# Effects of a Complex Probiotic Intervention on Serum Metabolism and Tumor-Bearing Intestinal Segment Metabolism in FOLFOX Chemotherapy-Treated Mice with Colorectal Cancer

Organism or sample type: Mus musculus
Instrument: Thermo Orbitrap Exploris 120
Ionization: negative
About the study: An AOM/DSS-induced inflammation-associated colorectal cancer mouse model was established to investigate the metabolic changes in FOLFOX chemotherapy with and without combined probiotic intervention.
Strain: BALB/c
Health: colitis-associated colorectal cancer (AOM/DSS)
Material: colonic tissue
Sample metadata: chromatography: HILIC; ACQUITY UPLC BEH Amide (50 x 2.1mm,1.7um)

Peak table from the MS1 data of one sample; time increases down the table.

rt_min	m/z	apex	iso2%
0.76	170.996	4.7e5	-
0.76	112.003	4.1e5	-
0.76	657.287	3.7e5	-
0.76	699.296	2.7e5	-
0.76	148.033	2.7e5	-
0.76	375.183	2.6e5	-
0.76	483.253	2.5e5	-
0.76	513.200	2.2e5	-
0.76	286.023	2.1e5	-
0.76	341.010	1.9e5	-
0.76	123.901	1.8e5	-
0.76	908.554	1.7e5	-
0.77	369.066	1.8e6	-
0.77	145.014	1.1e6	-
0.77	368.082	7.9e5	-
0.77	211.133	7.1e5	-
0.77	314.017	4.3e5	-
0.77	346.040	3.9e5	-
0.77	72.993	3.9e5	-
0.77	932.588	3.4e5	-
0.77	473.273	2.2e5	-
0.77	275.040	2.0e5	-
0.77	341.995	1.7e5	-
0.77	304.028	1.6e5	-
0.77	1012.580	1.5e5	-
0.78	674.314	1.2e6	-
0.78	130.014	8.6e5	-
0.78	413.162	6.4e5	-
0.78	97.004	6.0e5	-
0.78	103.023	3.5e5	-
0.78	471.309	3.2e5	-
0.78	954.573	2.9e5	-
0.78	86.024	2.8e5	-
0.78	971.596	2.3e5	-
0.78	495.256	2.2e5	-
0.78	485.201	1.5e5	-
0.79	88.004	1.3e6	-
0.79	237.060	7.9e5	-
0.79	121.971	3.3e5	-
0.79	701.312	3.2e5	-
0.79	537.287	3.0e5	-
0.79	363.066	2.6e5	-
0.79	428.085	2.3e5	-
0.79	122.980	1.7e5	-
0.79	253.047	1.6e5	-
0.81	169.011	2.9e5	-
0.81	271.074	1.6e5	-
0.82	407.172	8.9e5	-
0.82	359.188	3.1e5	-
0.82	1011.575	2.0e5	-
0.82	251.040	2.0e5	-
0.82	669.307	1.5e5	-
0.83	85.029	1.7e6	-
0.83	175.024	7.1e5	-
0.83	366.055	4.1e5	-
0.83	465.284	3.6e5	-
0.83	287.007	3.4e5	-
0.83	703.327	3.1e5	-
0.83	143.057	1.7e5	-
0.84	383.045	1.4e6	-
0.84	581.276	6.2e5	-
0.84	389.057	6.0e5	-
0.84	143.071	4.0e5	-
0.84	567.299	4.0e5	-
0.84	235.104	2.8e5	-
0.84	954.588	2.6e5	-
0.84	116.071	2.2e5	-
0.84	145.086	2.1e5	-
0.84	561.252	1.8e5	-
0.84	166.014	1.6e5	-
0.84	307.029	1.5e5	-
0.85	165.005	1.9e6	-
0.85	315.001	1.8e6	-
0.85	130.022	7.4e5	-
0.85	154.025	6.7e5	-
0.85	381.029	5.9e5	-
0.85	668.302	5.2e5	-
0.85	330.012	3.5e5	-
0.85	432.222	3.4e5	-
0.85	369.006	2.8e5	-
0.85	393.028	2.7e5	-
0.85	386.032	2.3e5	-
0.85	312.002	2.1e5	-
0.85	211.027	1.7e5	-
0.85	121.999	1.5e5	-
0.86	227.022	7.0e5	-
0.86	198.028	4.6e5	-
0.86	282.008	4.5e5	-
0.86	277.038	3.0e5	-
0.86	331.053	3.0e5	-
0.86	335.221	2.6e5	-
0.86	82.954	2.4e5	-
0.86	409.188	2.3e5	-
0.86	502.141	2.2e5	-
0.86	355.065	2.1e5	-
0.86	297.982	2.0e5	-
0.86	305.011	1.9e5	-
0.86	259.028	1.7e5	-
0.86	433.024	1.5e5	-
0.87	671.301	3.4e5	-
0.87	324.073	2.8e5	-
0.87	431.092	2.5e5	-
0.87	327.217	2.4e5	-
0.87	689.312	2.3e5	-
0.87	339.038	2.1e5	-
0.87	292.030	1.9e5	-
0.87	122.981	1.8e5	-
0.87	118.992	1.7e5	-
0.87	392.227	1.6e5	-
0.88	257.077	1.6e6	-
0.88	275.051	1.4e6	-
0.88	329.232	1.1e6	-
0.88	331.248	4.7e5	-
0.88	290.944	4.1e5	-
0.88	321.082	3.5e5	-
0.88	338.108	3.1e5	-
0.88	521.257	2.7e5	-
0.88	280.029	2.1e5	-
0.88	622.264	1.8e5	-
0.88	503.247	1.5e5	-
0.89	583.307	1.9e6	-
0.89	258.024	1.7e6	-
0.89	116.928	1.7e6	-
0.89	487.271	1.4e6	-
0.89	195.065	1.3e6	-
0.89	339.092	8.6e5	-
0.89	320.072	7.1e5	-
0.89	454.279	6.4e5	-
0.89	451.304	5.7e5	-
0.89	84.009	5.5e5	-
0.89	473.288	4.9e5	-
0.89	587.282	4.8e5	-
0.89	479.299	3.8e5	-
0.89	272.038	3.7e5	-
0.89	541.336	3.5e5	-
0.89	492.235	3.2e5	-
0.89	603.253	2.8e5	-
0.89	156.066	2.4e5	-
0.89	191.013	2.3e5	-
0.89	149.027	1.9e5	-
0.89	138.019	1.8e5	-
0.89	75.034	1.7e5	-
0.90	575.267	9.3e5	-
0.90	574.284	7.7e5	-
0.90	446.237	6.7e5	-
0.90	673.281	6.5e5	-
0.90	204.066	6.0e5	-
0.90	565.274	3.8e5	-
0.90	489.259	2.9e5	-
0.90	282.028	2.5e5	-
0.90	569.330	2.3e5	-
0.90	679.268	1.8e5	-
0.90	351.114	1.8e5	-
0.92	117.055	7.5e5	-
0.92	232.975	7.1e5	-
0.92	271.075	6.3e5	-
0.92	557.258	6.2e5	-
0.92	323.087	3.9e5	-
0.92	95.025	2.5e5	-
0.92	465.244	2.4e5	-
0.92	581.247	2.1e5	-
0.92	114.936	2.1e5	-
0.92	468.220	1.9e5	-
0.93	481.255	8.7e5	-
0.93	584.222	3.3e5	-
0.93	330.235	2.6e5	-
0.93	281.088	2.4e5	-
0.93	276.054	2.1e5	-
0.94	568.248	4.3e5	-
0.94	112.015	1.5e5	-
0.94	173.045	1.5e5	-
0.95	469.256	4.2e5	-
0.95	247.058	2.5e5	-
0.95	187.037	2.0e5	-
0.95	254.027	1.9e5	-
0.95	183.986	1.8e5	-
0.95	377.026	1.8e5	-
0.95	384.980	1.7e5	-
0.95	225.076	1.5e5	-
0.96	217.002	9.5e5	-
0.96	83.025	5.7e5	-
0.96	121.065	3.3e5	-
0.96	181.011	3.3e5	-
0.96	196.985	2.2e5	-
0.97	262.092	3.3e5	-
0.97	144.030	3.2e5	-
0.97	72.009	3.1e5	-
0.97	366.132	2.3e5	-
0.97	356.097	2.0e5	-
0.97	323.061	2.0e5	-
0.97	361.053	1.7e5	-
0.97	235.973	1.6e5	-
0.98	202.071	1.7e6	-
0.98	201.025	1.1e6	16
0.98	113.024	8.9e5	-
0.98	131.034	7.2e5	-
0.98	159.029	6.2e5	-
0.98	265.066	5.1e5	-
0.98	376.087	3.8e5	-
0.98	761.579	2.6e5	-
